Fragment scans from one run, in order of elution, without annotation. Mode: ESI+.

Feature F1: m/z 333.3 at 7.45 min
strong (>30%): 333.3
medium (5-30%): 116.1 195.1 217.7 221.1 235.2
weak (<5%): 275.2

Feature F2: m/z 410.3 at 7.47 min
strong (>30%): 110.1 333.3 361.2 393.3
medium (5-30%): 195.1 291.2 319.2 326.2 334.3 349.2 362.2 394.3
weak (<5%): 111.1 209.1 221.1 235.2 351.2 410.3

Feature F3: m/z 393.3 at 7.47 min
strong (>30%): 110.1 333.3 361.2 393.3
medium (5-30%): 195.1 209.1 221.1 235.2 291.2 319.2 326.2 334.3
weak (<5%): 95.1 208.1 222.2 277.2 349.2 351.2

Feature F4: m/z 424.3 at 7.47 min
strong (>30%): 424.3
medium (5-30%): 92.1 179.1 186.1 204.2 210.1 242.2 246.2 256.2 284.2 316.2 392.2
weak (<5%): 116.1 134.2 174.1 214.2 230.2 350.2

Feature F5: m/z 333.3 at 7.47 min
strong (>30%): 333.2
medium (5-30%): 116.1 195.1 196.1 217.7 235.2 291.2
weak (<5%): 70.2 182.1 208.1

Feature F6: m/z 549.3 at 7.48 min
strong (>30%): 434.3 549.3
medium (5-30%): 199.1 210.2 389.3
weak (<5%): 138.2 187.1

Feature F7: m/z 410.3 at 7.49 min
strong (>30%): 110.1 333.3 361.2 393.3
medium (5-30%): 195.1 291.2 319.2 326.2 334.3 349.2 394.3
weak (<5%): 95.1 209.1 221.1 235.2 249.2 351.2 410.3

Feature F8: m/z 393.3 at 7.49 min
strong (>30%): 110.1 333.3 361.2 393.3
medium (5-30%): 195.1 209.1 221.1 235.2 291.2 319.2 326.2 334.3 349.2
weak (<5%): 80.1 182.1 224.1 249.2 277.2

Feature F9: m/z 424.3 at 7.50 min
strong (>30%): 179.1 246.2 424.3
medium (5-30%): 92.1 174.1 204.2 210.1 230.2 238.1 242.2 256.2 284.2 316.2 392.2
weak (<5%): 70.2 147.1

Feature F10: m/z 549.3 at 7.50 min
strong (>30%): 434.3 549.3
medium (5-30%): 199.1 389.3 416.3 419.3
weak (<5%): 126.2 187.1 210.2 348.2

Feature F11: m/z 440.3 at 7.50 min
strong (>30%): 179.1 226.2 246.2 300.2 332.2 376.3 408.3 424.3 440.3
medium (5-30%): 92.1 95.2 120.2 147.1 204.2 230.2 256.2 258.2 268.2

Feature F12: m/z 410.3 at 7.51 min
strong (>30%): 110.1 291.2 333.3 361.2 393.3
medium (5-30%): 195.1 209.1 235.2 319.2 326.2 334.3 349.2 410.3
weak (<5%): 95.1 221.1 249.2 302.2 351.2

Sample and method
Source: Streptomyces sp.
Material: culture supernatant and cell pellet extract
Time: 12 days
Method: positive mode LC-MS/MS
Medium: SM10
Strain: SCSIO 001680 (strain 63)
Title: Streptomyces sp. SCSIO 001680 associated with nudibranch
